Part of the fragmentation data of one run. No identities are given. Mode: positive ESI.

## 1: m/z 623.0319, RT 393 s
289.944 <0.063> 331.955 <0.134> 351.961 <0.090> 393.969 <0.210> 413.977 <0.159> 415.972 <0.128> 455.987 <0.191> 457.982 <0.060> 475.993 <0.245> 477.988 <0.355> 540.005 <1.000> 541.009 <0.099> 558.015 <0.318> 623.032 <0.827>

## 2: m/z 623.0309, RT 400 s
331.955 <0.104> 393.972 <0.206> 413.978 <0.180> 415.973 <0.142> 455.988 <0.183> 475.996 <0.203> 477.990 <0.448> 540.007 <1.000> 541.010 <0.137> 545.218 <0.107> 558.017 <0.327> 605.238 <0.093> 607.255 <0.111> 623.032 <0.859>

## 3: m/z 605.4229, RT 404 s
108.060 <0.013> 199.030 <0.014> 207.211 <0.012> 213.002 <0.015> 233.124 <0.017> 249.151 <0.013> 249.263 <0.020> 274.150 <0.013> 305.174 <0.015> 362.247 <0.013> 381.212 <0.013> 561.404 <0.019> 603.411 <0.013> 605.424 <1.000>

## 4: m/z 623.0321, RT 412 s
289.943 <0.068> 331.955 <0.120> 351.961 <0.088> 393.971 <0.205> 413.976 <0.134> 415.972 <0.154> 455.986 <0.229> 475.995 <0.246> 477.989 <0.395> 519.238 <0.071> 540.006 <0.985> 541.009 <0.141> 558.018 <0.349> 623.032 <1.000>

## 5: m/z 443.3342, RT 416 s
95.086 <0.042> 123.081 <0.030> 131.087 <0.040> 145.101 <0.061> 147.116 <0.058> 171.115 <0.027> 173.131 <0.029> 175.145 <0.037> 177.168 <0.031> 187.150 <0.049> 197.133 <0.028> 201.164 <0.055> 215.178 <0.048> 443.334 <1.000>

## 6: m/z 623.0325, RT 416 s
331.954 <0.122> 351.960 <0.089> 393.971 <0.270> 413.977 <0.142> 415.973 <0.191> 455.988 <0.233> 475.993 <0.263> 477.990 <0.418> 540.006 <1.000> 541.007 <0.105> 547.235 <0.074> 558.016 <0.373> 607.256 <0.077> 623.033 <0.873>

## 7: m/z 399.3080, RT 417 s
95.085 <0.042> 161.130 <0.038> 168.068 <0.027> 173.099 <0.028> 211.070 <0.036> 223.117 <0.025> 230.159 <0.026> 245.229 <0.025> 285.110 <0.118> 286.115 <0.036> 376.167 <0.024> 379.313 <0.035> 397.230 <0.106> 399.307 <1.000>

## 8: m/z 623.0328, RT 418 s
289.943 <0.101> 331.955 <0.107> 351.959 <0.107> 393.972 <0.224> 413.977 <0.147> 415.971 <0.131> 455.987 <0.202> 475.995 <0.230> 477.989 <0.384> 540.007 <1.000> 541.010 <0.143> 558.017 <0.348> 607.255 <0.133> 623.032 <0.877>

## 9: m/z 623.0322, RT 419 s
393.970 <0.228> 413.978 <0.133> 455.988 <0.209> 475.994 <0.232> 477.989 <0.376> 501.226 <0.160> 530.255 <0.180> 540.007 <1.000> 546.250 <0.196> 547.254 <0.177> 558.018 <0.341> 606.271 <0.618> 607.272 <0.214> 623.033 <0.962>

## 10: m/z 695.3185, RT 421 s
135.117 <0.048> 175.149 <0.048> 184.075 <0.074> 256.162 <0.050> 304.191 <0.056> 383.220 <0.060> 453.332 <0.048> 575.267 <0.072> 634.300 <0.055> 635.284 <1.000> 636.288 <0.325> 636.377 <0.050> 637.289 <0.119> 693.425 <0.053>

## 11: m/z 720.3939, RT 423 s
184.070 <0.113> 240.174 <0.151> 258.183 <0.096> 259.170 <0.123> 268.169 <0.155> 286.180 <0.400> 287.181 <0.096> 304.188 <0.183> 346.202 <0.188> 406.225 <0.100> 480.312 <0.128> 660.369 <0.298> 661.367 <0.107> 720.384 <1.000>

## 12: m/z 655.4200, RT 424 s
203.107 <0.131> 259.169 <1.000> 260.174 <0.229> 551.238 <0.040> 551.260 <0.044> 566.244 <0.179> 567.253 <0.074> 568.254 <0.041> 593.230 <0.047> 653.271 <0.070> 653.365 <0.052> 653.426 <0.073>

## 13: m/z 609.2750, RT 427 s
459.223 <0.059> 475.203 <0.061> 485.230 <0.052> 503.239 <0.068> 519.239 <0.182> 530.254 <0.106> 531.251 <0.147> 547.234 <1.000> 548.237 <0.481> 549.247 <0.161> 550.248 <0.050> 579.259 <0.241> 607.254 <0.773> 609.270 <0.305>

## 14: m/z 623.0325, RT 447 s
331.954 <0.106> 351.957 <0.079> 353.954 <0.060> 393.971 <0.185> 413.976 <0.126> 415.974 <0.155> 455.987 <0.198> 457.982 <0.055> 475.991 <0.175> 477.990 <0.339> 540.005 <0.906> 541.012 <0.130> 558.016 <0.313> 623.031 <1.000>

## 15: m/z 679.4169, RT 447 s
184.070 <0.012> 205.123 <0.012> 209.118 <0.012> 219.172 <0.011> 251.134 <0.011> 267.127 <0.012> 268.127 <0.011> 323.183 <0.020> 324.194 <0.011> 401.224 <0.012> 473.237 <0.012> 617.419 <0.010> 677.427 <0.010> 679.417 <1.000>

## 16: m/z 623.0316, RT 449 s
331.953 <0.115> 351.959 <0.073> 393.970 <0.221> 413.976 <0.134> 415.972 <0.113> 455.987 <0.205> 457.984 <0.063> 475.995 <0.241> 477.989 <0.384> 540.005 <1.000> 541.007 <0.106> 558.017 <0.353> 559.017 <0.063> 623.031 <0.872>

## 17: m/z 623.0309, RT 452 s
331.953 <0.111> 393.971 <0.228> 413.976 <0.131> 415.972 <0.137> 455.987 <0.181> 475.994 <0.188> 477.991 <0.334> 491.209 <0.094> 519.238 <0.137> 536.240 <0.182> 540.006 <0.953> 541.009 <0.121> 558.017 <0.298> 623.032 <1.000>

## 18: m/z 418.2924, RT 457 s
129.060 <0.035> 137.115 <0.032> 233.112 <0.035> 234.039 <0.040> 239.146 <0.038> 252.125 <0.035> 280.088 <0.035> 304.155 <0.105> 306.168 <0.306> 307.165 <0.073> 353.316 <0.033> 365.152 <0.037> 398.256 <0.036> 418.294 <1.000>

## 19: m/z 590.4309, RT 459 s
117.092 <0.179> 157.121 <0.318> 175.134 <0.321> 233.175 <0.137> 263.146 <0.205> 367.275 <0.169> 411.365 <1.000> 412.365 <0.439> 528.333 <0.295> 530.340 <0.218> 533.257 <0.781> 534.262 <0.322> 588.348 <0.355> 588.434 <0.159>

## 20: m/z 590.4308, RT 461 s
281.140 <0.067> 533.254 <1.000> 534.256 <0.193> 565.281 <0.058>

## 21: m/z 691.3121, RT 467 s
242.158 <0.019> 459.223 <0.035> 460.217 <0.029> 503.244 <0.021> 533.250 <0.021> 592.267 <0.022> 593.274 <0.142> 594.277 <0.030> 629.411 <0.031> 631.283 <0.083> 632.298 <0.040> 689.436 <0.027> 689.479 <0.030> 691.313 <1.000>

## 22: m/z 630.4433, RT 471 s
117.092 <0.735> 175.133 <0.608> 233.179 <0.342> 313.200 <0.436> 331.208 <0.279> 371.235 <0.241> 389.251 <1.000> 447.293 <0.982> 448.292 <0.214> 460.272 <0.298> 505.333 <0.565> 506.336 <0.206> 563.372 <0.508> 621.417 <0.325>

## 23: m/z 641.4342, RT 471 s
117.089 <0.191> 159.115 <0.179> 177.084 <0.141> 313.196 <0.138> 389.251 <0.543> 443.358 <0.141> 447.301 <0.286> 448.296 <0.152> 505.341 <0.378> 563.379 <0.341> 579.258 <0.133> 608.257 <0.141> 639.285 <0.298> 641.440 <1.000>

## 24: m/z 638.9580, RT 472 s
117.092 <0.182> 175.131 <0.130> 389.250 <0.166> 505.344 <0.145> 550.259 <0.208> 552.267 <0.143> 563.373 <0.133> 576.386 <0.135> 579.263 <0.165> 607.249 <0.135> 635.288 <0.475> 636.289 <1.000> 636.403 <0.337> 637.287 <0.379>

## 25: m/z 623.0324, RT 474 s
289.944 <0.111> 331.954 <0.101> 351.960 <0.063> 353.953 <0.071> 393.969 <0.232> 413.977 <0.158> 415.973 <0.130> 455.988 <0.186> 475.993 <0.202> 477.990 <0.375> 540.005 <0.982> 541.009 <0.121> 558.018 <0.286> 623.032 <1.000>

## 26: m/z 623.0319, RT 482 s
331.952 <0.104> 351.958 <0.105> 353.959 <0.054> 393.970 <0.196> 413.978 <0.132> 415.972 <0.116> 455.988 <0.178> 457.985 <0.067> 475.992 <0.195> 477.989 <0.378> 540.006 <0.969> 541.008 <0.135> 558.017 <0.328> 623.032 <1.000>

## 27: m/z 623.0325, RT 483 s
331.952 <0.105> 351.958 <0.086> 353.954 <0.059> 393.969 <0.209> 413.978 <0.150> 415.971 <0.137> 455.988 <0.190> 457.983 <0.065> 475.992 <0.219> 477.989 <0.384> 540.006 <0.999> 541.010 <0.119> 558.015 <0.324> 623.030 <1.000>

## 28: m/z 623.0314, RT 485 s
289.945 <0.072> 331.954 <0.121> 351.959 <0.109> 393.971 <0.256> 413.975 <0.116> 415.972 <0.118> 455.987 <0.182> 457.985 <0.055> 475.993 <0.294> 477.989 <0.395> 540.006 <1.000> 541.008 <0.105> 558.018 <0.386> 623.033 <0.877>

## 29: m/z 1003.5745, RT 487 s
259.170 <1.000> 260.175 <0.465> 377.321 <0.167> 489.254 <0.152> 529.282 <0.213> 564.387 <0.142> 577.376 <0.365> 579.383 <0.453> 733.424 <0.152> 937.590 <0.288> 938.582 <0.234> 970.577 <0.508> 971.577 <0.297> 1003.577 <0.657>

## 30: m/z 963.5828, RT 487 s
219.102 <0.271> 219.173 <0.234> 220.180 <0.177> 237.112 <0.547> 259.168 <0.408> 293.176 <0.234> 502.351 <0.198> 535.337 <1.000> 536.349 <0.335> 537.351 <0.274> 538.372 <0.162> 593.283 <0.181> 671.414 <0.470> 729.362 <0.213>

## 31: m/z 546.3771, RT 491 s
119.050 <0.061> 137.058 <0.097> 139.075 <0.088> 165.051 <0.070> 183.065 <0.495> 209.082 <0.081> 432.239 <0.067> 434.252 <0.263> 435.255 <0.065> 489.319 <0.080> 505.330 <0.080> 543.421 <0.082> 544.360 <0.222> 546.374 <1.000>

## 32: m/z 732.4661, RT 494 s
260.164 <0.172> 261.164 <0.057> 288.156 <0.066> 306.170 <0.491> 307.175 <0.124> 324.183 <0.077> 500.297 <0.049> 560.318 <0.060> 612.423 <0.044> 620.338 <0.045> 671.456 <0.047> 672.448 <0.275> 673.441 <0.079> 732.463 <1.000>

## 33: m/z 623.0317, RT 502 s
331.955 <0.117> 393.971 <0.227> 413.978 <0.123> 415.974 <0.115> 455.989 <0.151> 475.993 <0.203> 477.989 <0.362> 540.006 <1.000> 541.008 <0.111> 558.017 <0.310> 561.286 <0.188> 562.291 <0.080> 621.307 <0.528> 623.032 <0.935>

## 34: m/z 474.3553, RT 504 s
141.057 <0.018> 149.087 <0.014> 155.069 <0.016> 162.123 <0.013> 194.079 <0.013> 232.093 <0.014> 248.093 <0.017> 250.107 <0.020> 360.213 <0.083> 361.201 <0.023> 362.230 <0.272> 363.235 <0.112> 472.348 <0.012> 474.356 <1.000>

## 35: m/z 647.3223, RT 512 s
235.133 <0.166> 281.138 <0.106> 460.220 <0.070> 461.235 <0.066> 533.256 <0.236> 534.258 <0.064> 587.301 <0.163> 587.385 <0.084> 588.305 <0.078> 592.267 <0.389> 593.273 <0.267> 594.280 <0.079> 645.497 <0.193> 647.322 <1.000>

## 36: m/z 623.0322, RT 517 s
289.945 <0.078> 331.953 <0.097> 351.958 <0.075> 393.971 <0.182> 413.978 <0.117> 415.973 <0.147> 455.987 <0.201> 457.983 <0.069> 475.995 <0.210> 477.989 <0.355> 540.006 <0.994> 541.006 <0.091> 558.015 <0.299> 623.033 <1.000>

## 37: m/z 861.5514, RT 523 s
149.060 <0.070> 163.112 <0.088> 415.174 <1.000> 416.176 <0.210> 471.237 <0.918> 472.240 <0.220> 527.299 <0.825> 528.302 <0.256> 563.226 <0.205> 581.237 <0.148> 619.287 <0.141> 675.352 <0.130> 731.416 <0.106> 861.549 <0.121>

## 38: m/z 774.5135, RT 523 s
117.091 <0.051> 270.150 <0.063> 288.160 <0.078> 306.170 <0.053> 332.145 <0.050> 334.162 <0.195> 335.168 <0.060> 352.174 <0.120> 602.365 <0.077> 662.382 <0.070> 714.487 <0.280> 715.497 <0.111> 772.494 <0.095> 774.510 <1.000>

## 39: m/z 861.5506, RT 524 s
163.112 <0.061> 219.174 <0.067> 415.175 <1.000> 416.178 <0.253> 471.237 <0.769> 472.239 <0.190> 527.299 <0.755> 528.303 <0.235> 563.226 <0.199> 581.237 <0.112> 583.365 <0.063> 619.285 <0.115> 675.351 <0.093> 731.418 <0.096>

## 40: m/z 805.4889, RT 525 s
149.059 <0.107> 163.112 <0.380> 184.073 <0.094> 219.177 <0.115> 267.123 <0.094> 323.188 <0.094> 415.177 <1.000> 416.179 <0.230> 471.236 <0.604> 472.237 <0.278> 527.299 <0.659> 528.297 <0.156> 563.229 <0.104> 619.285 <0.098>

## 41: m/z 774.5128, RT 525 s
260.166 <0.068> 270.148 <0.059> 288.161 <0.116> 306.169 <0.063> 316.154 <0.052> 334.164 <0.246> 335.169 <0.055> 352.174 <0.160> 602.362 <0.075> 654.469 <0.050> 714.488 <0.267> 715.490 <0.097> 772.494 <0.104> 774.512 <1.000>

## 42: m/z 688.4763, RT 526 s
244.132 <0.083> 251.092 <0.153> 262.143 <0.053> 280.156 <0.044> 290.136 <0.050> 305.173 <0.043> 308.149 <0.201> 309.153 <0.057> 516.330 <0.133> 576.349 <0.083> 628.456 <0.298> 629.454 <0.097> 686.460 <0.125> 688.476 <1.000>

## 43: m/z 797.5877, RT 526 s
132.102 <0.337> 184.074 <0.233> 260.166 <0.165> 288.159 <0.417> 306.169 <0.209> 308.153 <0.344> 316.156 <0.169> 334.164 <1.000> 335.168 <0.367> 350.159 <0.162> 352.174 <0.991> 353.176 <0.240> 362.159 <0.199> 408.233 <0.259>

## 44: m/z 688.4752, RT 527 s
216.139 <0.053> 234.151 <0.043> 244.132 <0.060> 251.091 <0.183> 262.142 <0.072> 290.139 <0.058> 308.150 <0.186> 516.330 <0.163> 517.333 <0.054> 576.350 <0.117> 628.456 <0.260> 629.459 <0.096> 686.462 <0.110> 688.476 <1.000>

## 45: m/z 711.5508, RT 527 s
244.135 <0.097> 259.241 <0.079> 262.143 <0.147> 276.269 <0.402> 277.271 <0.082> 280.153 <0.089> 290.139 <0.152> 308.149 <1.000> 309.152 <0.169> 326.160 <0.091> 368.206 <0.091> 382.222 <0.086> 610.463 <0.100> 711.551 <0.091>

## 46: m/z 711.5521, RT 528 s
216.139 <0.117> 244.134 <0.243> 262.142 <0.206> 264.122 <0.147> 276.267 <0.359> 277.269 <0.121> 280.153 <0.169> 290.138 <0.229> 306.134 <0.101> 308.150 <1.000> 309.156 <0.169> 326.159 <0.160> 368.207 <0.159> 610.472 <0.098>

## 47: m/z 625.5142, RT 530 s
264.122 <0.100> 477.989 <0.055> 540.005 <0.123> 541.008 <0.057> 558.014 <0.051> 622.029 <1.000> 623.032 <0.298>

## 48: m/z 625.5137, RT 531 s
264.123 <0.090> 393.972 <0.046> 477.992 <0.054> 540.006 <0.167> 541.008 <0.052> 558.015 <0.047> 622.029 <1.000> 623.034 <0.308>

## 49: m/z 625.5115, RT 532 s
189.164 <0.052> 264.123 <0.091> 393.971 <0.045> 475.996 <0.041> 477.989 <0.081> 540.006 <0.155> 541.010 <0.046> 558.015 <0.059> 622.030 <1.000> 623.032 <0.344>

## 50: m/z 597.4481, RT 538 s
175.075 <0.045> 175.113 <0.025> 193.087 <0.043> 203.070 <0.056> 221.080 <0.043> 267.085 <0.036> 270.117 <0.029> 299.078 <0.022> 411.363 <0.483> 412.368 <0.125> 443.353 <0.056> 487.377 <0.109> 554.429 <0.033> 597.446 <1.000>

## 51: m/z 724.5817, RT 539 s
279.136 <0.260> 353.206 <0.080> 391.259 <1.000> 392.261 <0.239> 393.269 <0.075> 409.266 <0.237> 437.341 <0.086> 465.328 <0.130> 483.346 <0.078> 521.394 <0.381> 522.394 <0.075> 595.469 <0.105> 679.531 <0.199> 680.529 <0.112>

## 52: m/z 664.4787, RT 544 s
189.166 <0.142> 191.181 <0.162> 203.181 <0.149> 260.128 <0.248> 262.150 <0.153> 278.140 <0.210> 290.213 <0.152> 336.225 <0.151> 380.206 <0.272> 440.231 <0.244> 492.333 <0.229> 552.348 <0.583> 553.356 <0.410> 664.479 <1.000>

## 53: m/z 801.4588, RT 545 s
237.112 <0.259> 283.117 <0.134> 311.114 <0.153> 460.144 <0.115> 473.151 <0.237> 474.158 <0.113> 492.174 <0.546> 493.181 <0.214> 533.250 <0.513> 534.258 <0.373> 592.264 <0.268> 593.271 <1.000> 594.275 <0.397> 801.455 <0.635>

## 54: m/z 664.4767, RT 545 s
260.127 <0.083> 278.138 <0.214> 324.142 <0.150> 334.202 <0.093> 380.204 <0.219> 436.269 <0.082> 440.226 <0.169> 441.231 <0.080> 492.335 <0.209> 508.360 <0.079> 552.353 <0.705> 553.356 <0.216> 662.499 <0.106> 664.478 <1.000>

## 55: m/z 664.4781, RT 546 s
216.139 <0.107> 260.128 <0.112> 262.142 <0.116> 278.139 <0.216> 324.147 <0.108> 334.202 <0.110> 336.218 <0.135> 380.203 <0.245> 440.227 <0.319> 550.370 <0.121> 552.354 <0.558> 553.353 <0.215> 662.493 <0.214> 664.477 <1.000>

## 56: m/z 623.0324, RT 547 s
289.944 <0.083> 331.956 <0.100> 351.960 <0.084> 393.970 <0.184> 413.977 <0.122> 415.971 <0.171> 455.986 <0.168> 475.993 <0.253> 477.989 <0.390> 540.005 <0.959> 541.010 <0.158> 558.016 <0.302> 559.017 <0.056> 623.032 <1.000>

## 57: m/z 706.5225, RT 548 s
288.124 <0.102> 306.134 <0.182> 307.136 <0.097> 324.145 <0.143> 334.124 <0.090> 352.137 <0.120> 370.149 <0.146> 418.259 <0.123> 436.273 <0.095> 438.288 <0.106> 482.274 <0.353> 594.395 <0.537> 595.404 <0.191> 706.525 <1.000>

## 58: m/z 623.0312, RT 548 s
331.954 <0.153> 351.959 <0.085> 393.972 <0.238> 395.967 <0.056> 413.977 <0.158> 415.972 <0.170> 455.988 <0.241> 457.987 <0.082> 475.994 <0.242> 477.989 <0.344> 540.006 <1.000> 541.011 <0.101> 558.016 <0.339> 623.032 <0.915>

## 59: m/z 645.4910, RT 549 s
177.089 <1.000> 178.091 <0.083> 193.120 <0.347> 265.177 <0.177> 309.202 <0.175> 337.235 <0.234> 469.349 <0.051>

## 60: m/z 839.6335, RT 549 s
300.159 <0.163> 316.154 <0.272> 338.163 <0.241> 360.141 <0.182> 362.159 <1.000> 363.163 <0.292> 380.171 <0.852> 381.173 <0.195> 436.233 <0.521> 563.224 <0.609> 564.227 <0.218> 619.293 <0.328> 620.290 <0.153> 839.625 <0.276>

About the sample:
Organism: Atta texana
Instrument: maXis
Sample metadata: setting: fungus garden layer C; extract: dichloromethane-methanol (2:1); method: C18 reversed phase LC, maXis Q-TOF, ESI positive; material: fungus garden
Data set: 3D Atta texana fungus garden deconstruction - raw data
